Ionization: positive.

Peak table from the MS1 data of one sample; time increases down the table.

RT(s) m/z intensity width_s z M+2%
1016 366.314 1.1e2 8 - -
1016 623.613 1.1e2 4 - -
1016 469.434 8.7e1 3 - -
1016 702.678 8.5e1 11 - -
1016 714.671 7.7e1 5 - -
1016 527.526 6.4e1 5 - -
1016 500.504 4.6e1 6 - -
1016 335.276 1.6e2 43 - -
1016 624.618 1.5e2 11 - -
1016 768.492 1.5e2 4 - -
1016 725.364 1.2e2 6 - -
1016 759.406 7.9e1 4 - -
1016 706.699 7.7e1 10 - -
1016 421.348 6.6e1 3 - -
1017 558.485 1.6e2 18 - -
1017 561.498 1.5e2 8 - -
1017 692.409 1.5e2 5 - -
1017 729.482 1.4e2 3 - -
1017 503.409 1.4e2 4 - -
1017 559.472 1.3e2 7 - -
1017 659.402 1.3e2 4 - -
1017 704.401 1.2e2 5 - -
1017 664.658 1.2e2 10 - -
1017 677.646 9.9e1 4 - -
1017 605.364 7.8e1 4 - -
1017 718.693 7.1e1 4 - -
1017 352.300 5.4e1 5 - -
1017 1532.937 4.5e1 3 - -
1017 712.444 1.6e2 3 - -
1017 543.434 1.3e2 3 - -
1017 441.360 1.1e2 4 - -
1017 554.453 9.5e1 3 - -
1017 827.518 8.1e1 3 - -
1017 697.592 7.9e1 7 - -
1017 710.625 7.8e1 8 - -
1017 434.365 7.2e1 17 - -
1018 672.419 1.3e2 4 - -
1018 616.453 9.6e1 7 - -
1018 822.512 8.8e1 4 - -
1018 611.621 7.0e1 4 - -
1018 424.366 1.4e2 4 - -
1018 805.444 1.3e2 5 - -
1018 555.445 9.0e1 7 - -
1018 409.353 4.6e1 13 - -
1019 466.421 1.6e2 7 - -
1019 623.608 1.1e2 2 - -
1019 952.578 1.1e2 5 1 -
1019 761.216 5.9e1 4 - -
1019 503.417 1.3e2 7 - -
1019 759.205 9.7e1 10 - -
1019 687.605 9.6e1 6 - -
1019 575.419 6.4e1 5 - -
1019 472.382 5.9e1 6 - -
1020 650.643 1.5e2 13 - -
1020 470.448 1.0e2 5 - -
1020 488.414 9.8e1 10 - -
1020 540.435 9.8e1 6 - -
1020 499.506 5.0e1 6 - -
1020 402.293 4.3e1 5 - -
1020 678.668 1.2e2 7 - -
1020 513.410 1.1e2 5 - -
1020 583.591 1.0e2 11 - -
1020 149.027 6.7e1 7 - -
1020 397.343 6.3e1 6 - -
1021 338.867 1.5e2 2 - -
1021 321.312 1.3e2 4 - -
1021 541.429 1.1e2 9 - -
1021 784.623 6.3e1 4 - -
1021 426.398 7.7e1 8 - -
1021 539.421 7.6e1 11 - -
1021 514.416 7.4e1 5 - -
1021 789.601 6.3e1 5 - -
1021 497.380 6.2e1 4 - -
1021 352.305 6.2e1 7 - -
1021 384.345 6.1e1 6 - -
1022 567.550 1.6e2 5 - -
1022 968.608 1.3e2 7 1 40
1022 312.324 1.1e2 4 - -
1022 625.516 1.1e2 4 - -
1022 473.371 1.0e2 9 - -
1022 497.483 8.9e1 4 - -
1022 406.329 8.6e1 4 - -
1022 419.330 7.8e1 13 - -
1022 555.564 7.6e1 4 - -
1022 689.652 7.3e1 5 - -
1022 542.556 6.5e1 9 - -
1022 533.353 4.8e1 5 - -
1022 612.171 4.0e1 6 - -
1022 533.472 1.5e2 24 - -
1022 642.575 1.5e2 5 - -
1022 545.460 1.5e2 7 - -
1022 674.625 1.5e2 7 - -
1022 531.452 1.3e2 6 - -
1022 652.651 1.2e2 7 - -
1022 441.349 1.2e2 5 - -
1022 790.578 9.3e1 15 - -
1022 661.624 9.1e1 5 - -
1022 893.470 7.6e1 6 - -
1022 442.431 5.4e1 7 - -
1023 617.562 1.5e2 15 - -
1023 671.560 1.4e2 5 - -
1023 758.207 1.4e2 20 1 71
1023 668.597 1.2e2 5 - -
1023 569.459 1.2e2 10 - -
1023 643.544 1.2e2 5 - -
1023 393.319 1.2e2 4 - -
1023 366.320 1.1e2 6 - -
1023 655.554 9.9e1 5 - -
1023 509.365 9.6e1 4 - -
1023 500.412 9.3e1 4 - -
1023 975.525 8.4e1 7 1 -
1023 273.166 7.9e1 6 - -
1023 832.619 5.6e1 7 - -
1023 511.384 5.4e1 10 - -
1023 478.427 1.6e2 30 - -
1023 678.659 1.5e2 4 - -
1023 512.407 1.4e2 47 - -
1023 424.372 1.3e2 6 - -
1023 696.601 1.2e2 8 - -
1023 527.528 1.1e2 18 - -
1023 475.395 1.1e2 4 - -
1023 556.575 7.6e1 9 - -
1023 650.520 6.8e1 3 - -
1023 910.471 5.4e1 7 - -
1024 517.435 1.4e2 14 - -
1024 933.500 1.2e2 7 1 -
1024 703.535 1.1e2 8 - -
1024 394.332 1.1e2 21 - -
1024 483.456 1.0e2 4 - -
1024 435.364 1.0e2 41 - -
1024 667.549 9.3e1 6 - -
1024 752.652 7.5e1 3 - -
1024 761.206 5.2e1 6 - -
1024 575.517 1.5e2 17 - -
1024 459.347 1.4e2 12 - -
1024 499.392 1.2e2 29 - -
1024 690.665 1.2e2 16 - -
1024 888.513 1.1e2 11 1 -
1024 411.357 1.0e2 39 - -
1024 486.392 9.3e1 22 - -
1024 434.373 9.3e1 7 - -
1024 402.293 7.2e1 10 - -
1024 500.506 5.3e1 8 - -
1024 413.279 5.2e1 10 - -
1024 349.290 5.0e1 4 - -
1025 449.377 1.5e2 54 - -
1025 599.502 1.4e2 22 - -
1025 712.610 1.4e2 7 - -
1025 702.535 1.4e2 7 - -
1025 447.354 1.3e2 13 - -
1025 701.564 1.0e2 4 - -
1025 470.459 9.6e1 8 - -
1025 474.388 9.5e1 3 - -
1025 426.392 9.5e1 6 - -
1025 392.304 8.4e1 6 - -
1025 679.676 6.7e1 3 - -
1025 457.356 6.3e1 6 - -
1025 657.557 1.4e2 8 - -
1025 488.406 1.2e2 17 - -
1025 501.407 1.2e2 3 - -
1025 701.586 1.1e2 5 - -
1025 456.438 9.4e1 12 - -
1025 697.591 9.2e1 4 - -
1025 514.425 9.1e1 5 - -
1025 392.297 9.0e1 9 - -
1025 403.298 8.5e1 6 - -
1025 429.318 8.4e1 5 - -
1025 460.376 8.4e1 18 - -
1025 513.514 8.1e1 12 - -
1025 485.486 5.0e1 4 - -
1026 658.499 1.5e2 37 1 -
1026 491.420 1.5e2 15 - -
1026 516.440 1.4e2 38 - -
1026 393.313 1.3e2 45 - -
1026 649.619 1.2e2 6 - -
1026 380.323 1.1e2 12 - -
1026 597.491 9.5e1 5 - -
1026 688.520 7.9e1 3 - -
1026 483.363 7.8e1 4 - -
1026 542.562 6.1e1 7 - -
1026 598.512 1.6e2 6 - -
1026 559.483 1.5e2 3 - -
1026 481.440 1.4e2 4 - -
1026 381.317 1.0e2 13 - -
1026 744.576 9.2e1 10 - -
1026 638.526 8.4e1 4 - -
1026 421.352 7.5e1 5 - -
1026 368.309 7.3e1 10 - -
1026 747.552 7.1e1 4 - -
1026 644.477 7.1e1 6 - -
1027 485.384 1.5e2 12 - -
1027 476.410 1.4e2 20 - -
1027 462.395 1.2e2 13 - -
1027 467.426 1.2e2 6 - -
1027 641.552 1.2e2 4 - -
1027 671.577 1.2e2 5 - -
1027 704.680 1.2e2 32 - -
1027 677.646 1.0e2 3 - -
1027 711.597 8.5e1 7 - -
1027 653.529 8.3e1 4 - -
1027 660.476 5.2e1 4 - -
1027 502.421 1.3e2 40 - -
1027 335.278 1.3e2 5 - -
1027 597.605 1.1e2 20 - -
1027 541.543 9.1e1 12 - -
1027 417.307 8.7e1 5 - -
1027 768.663 7.7e1 4 - -
1027 772.596 7.1e1 6 - -
1027 427.395 6.6e1 8 - -
1027 514.524 6.3e1 14 - -
1027 761.199 4.9e1 3 - -
1028 654.581 1.4e2 10 - -
1028 500.402 8.5e1 8 - -
1028 102.092 8.4e1 16 - -
1028 623.506 7.4e1 5 - -
1028 412.381 6.9e1 18 - -
1028 500.517 4.7e1 7 - -
1028 633.593 1.6e2 18 - -
1028 527.423 1.5e2 16 - -
1028 463.391 1.4e2 35 - -
1028 474.397 1.1e2 5 - -
1028 415.298 1.1e2 21 - -
1028 754.637 8.6e1 6 - -
1028 652.547 7.7e1 5 - -
1028 433.347 7.7e1 19 - -
1028 313.236 6.2e1 8 - -
1029 585.490 1.6e2 10 - -
1029 543.445 1.5e2 16 - -
1029 439.389 1.3e2 36 - -
1029 422.365 1.1e2 7 - -
1029 583.581 1.0e2 8 - -
1029 555.437 8.5e1 3 - -
1029 406.333 7.5e1 36 - -
1029 472.376 7.5e1 16 - -
1029 457.348 7.1e1 18 - -
1029 369.317 5.7e1 40 - -
1029 499.501 5.5e1 6 - -
1029 759.211 5.4e1 4 - -
1029 451.391 1.6e2 23 - -
1029 609.596 1.6e2 12 - -
1029 497.474 1.2e2 4 - -
1029 746.556 1.1e2 52 - -
1029 471.364 8.5e1 21 - -
1029 639.644 6.8e1 4 - -
1029 814.658 5.0e1 9 - -
1030 690.660 1.4e2 7 - -
1030 641.540 1.3e2 3 - -
1030 461.375 1.3e2 23 - -
1030 513.404 1.3e2 14 - -
1030 436.382 1.3e2 34 - -
1030 335.277 1.1e2 8 - -
1030 726.622 1.1e2 17 - -
1030 541.438 1.0e2 8 - -
1030 435.359 8.5e1 4 - -
1030 434.370 8.5e1 8 - -
1030 217.106 7.5e1 24 - -
1030 528.535 6.6e1 12 - -
1030 432.352 4.8e1 4 - -
1031 555.555 1.1e2 19 - -
1031 425.372 1.1e2 23 - -
1031 702.669 9.8e1 12 - -
1031 383.329 8.2e1 33 - -
1031 291.255 4.9e1 3 - -
1031 423.353 1.1e2 11 - -
1031 726.629 9.4e1 6 - -
1031 581.464 7.6e1 10 - -
1031 354.289 7.0e1 22 - -
1031 617.451 6.1e1 5 - -
1031 674.487 4.8e1 5 - -
1032 421.343 7.7e1 13 - -
1032 727.624 7.4e1 5 - -
1032 598.615 7.0e1 11 - -
1032 313.230 5.3e1 3 - -
1032 477.405 1.5e2 24 - -
1032 467.418 1.4e2 13 - -
1032 437.376 1.3e2 81 - -
1032 731.482 1.1e2 4 - -
1032 688.542 1.1e2 4 - -
1032 703.533 1.0e2 3 - -
1032 737.561 9.7e1 6 - -
1032 677.664 9.7e1 4 - -
1032 442.430 6.7e1 13 - -
1032 444.344 5.6e1 7 - -
1033 731.495 1.2e2 6 - -
1033 429.310 1.0e2 4 - -
1033 680.684 9.1e1 4 - -
1033 673.621 8.9e1 5 - -
1033 694.687 8.6e1 4 - -
1033 570.601 6.7e1 6 - -
1033 405.314 1.2e2 12 - -
1033 747.524 1.0e2 5 1 -
1033 556.567 7.9e1 4 - -
1033 744.723 5.1e1 4 - -
1034 652.656 1.4e2 14 - -
1034 503.420 1.3e2 9 - -
1034 569.563 1.2e2 4 - -
1034 423.348 1.1e2 12 - -
1034 395.335 1.1e2 23 - -
1034 541.535 1.0e2 5 - -
1034 597.488 9.8e1 3 - -
1034 706.703 9.5e1 5 - -
1034 555.438 9.3e1 6 - -
1034 685.430 8.4e1 5 - -
1034 625.633 7.7e1 4 - -
1034 382.331 7.5e1 16 - -
1034 745.565 6.8e1 10 - -
1034 722.618 6.5e1 4 - -
1034 369.318 6.5e1 5 - -
1034 789.601 4.7e1 6 - -
1034 515.423 1.2e2 5 - -
1034 422.370 1.1e2 6 - -
1034 611.613 1.1e2 31 - -
1034 489.334 9.2e1 4 - -
1034 721.556 8.6e1 4 - -
1034 536.165 5.6e1 3 - -
1035 690.646 1.6e2 5 - -
1035 557.457 1.6e2 23 - -
1035 481.439 1.5e2 13 - -
1035 497.469 1.4e2 6 - -
1035 501.408 1.3e2 11 - -
1035 657.560 1.3e2 7 - -
1035 540.438 1.1e2 14 - -
1035 514.425 9.6e1 14 - -
1035 651.650 8.7e1 6 - -
1035 513.514 7.8e1 10 - -
1035 644.472 7.6e1 4 - -
1035 499.495 5.9e1 4 - -
1035 802.619 4.3e1 4 - -
1035 450.397 1.6e2 47 - -
1035 668.595 1.4e2 6 - -
1035 467.426 1.4e2 14 - -
1035 459.346 1.3e2 7 - -
1035 666.671 1.2e2 4 - -
1035 597.600 1.2e2 8 - -
1035 500.408 8.7e1 5 - -
1035 383.334 8.6e1 5 - -
1035 533.362 7.7e1 21 - -
1035 738.620 7.6e1 7 - -
1035 556.578 6.3e1 5 - -
1036 479.419 1.5e2 3 - -
1036 640.547 1.4e2 4 - -
1036 627.539 1.3e2 5 - -
1036 366.317 1.3e2 33 - -
1036 501.400 1.1e2 10 - -
1036 418.329 6.4e1 4 - -
1036 688.650 1.6e2 8 - -
1036 487.377 1.6e2 55 - -
1036 678.658 1.5e2 4 - -
1036 701.602 1.5e2 6 - -
1036 462.397 1.2e2 9 - -
1036 408.353 1.1e2 53 - -
1036 448.381 1.1e2 45 - -
1036 663.649 1.1e2 7 - -
1036 568.458 1.0e2 4 - -
1036 788.600 5.3e1 4 - -
1037 623.612 1.5e2 16 - -
1037 686.631 1.4e2 13 - -
1037 712.620 1.4e2 9 - -
1037 651.630 1.1e2 7 - -
1037 570.588 8.6e1 15 - -
1037 727.609 7.9e1 4 - -
1037 409.350 7.4e1 15 - -
1037 610.176 6.6e1 21 - -
1037 514.521 6.6e1 7 - -
1037 739.612 6.6e1 5 - -
1037 427.400 6.4e1 4 - -
1037 450.401 1.3e2 5 - -
1037 569.573 1.0e2 19 - -
1037 425.374 9.3e1 8 - -
1037 705.681 6.8e1 12 - -
1037 403.300 6.2e1 11 - -
1037 416.309 4.9e1 7 - -
1038 654.580 1.3e2 2 - -
1038 513.412 1.2e2 11 - -
1038 700.201 1.0e2 6 - -
1038 596.480 9.7e1 8 - -
1038 415.303 9.7e1 4 - -
1038 649.625 1.3e2 4 - -
1038 417.316 8.5e1 4 - -
1038 738.634 7.9e1 5 - -
1038 556.572 7.6e1 10 - -
1039 526.418 1.6e2 4 - -
1039 638.639 1.5e2 12 - -
1039 675.638 1.0e2 5 - -
1039 730.683 9.6e1 5 - -
1039 597.500 9.0e1 3 - -
1039 455.427 8.5e1 5 - -
1039 679.676 7.2e1 9 - -
1039 707.477 5.6e1 7 - -
1039 799.630 4.8e1 4 - -
1039 624.627 1.6e2 8 - -
1039 545.467 1.5e2 38 - -
1039 698.206 1.4e2 8 1 -
1039 623.616 1.4e2 10 - -
1039 627.529 1.3e2 6 - -
1039 335.274 1.1e2 5 - -
1039 429.315 1.0e2 15 - -
1039 384.346 6.0e1 16 - -
1039 432.346 5.8e1 17 - -
1039 800.643 5.6e1 7 - -
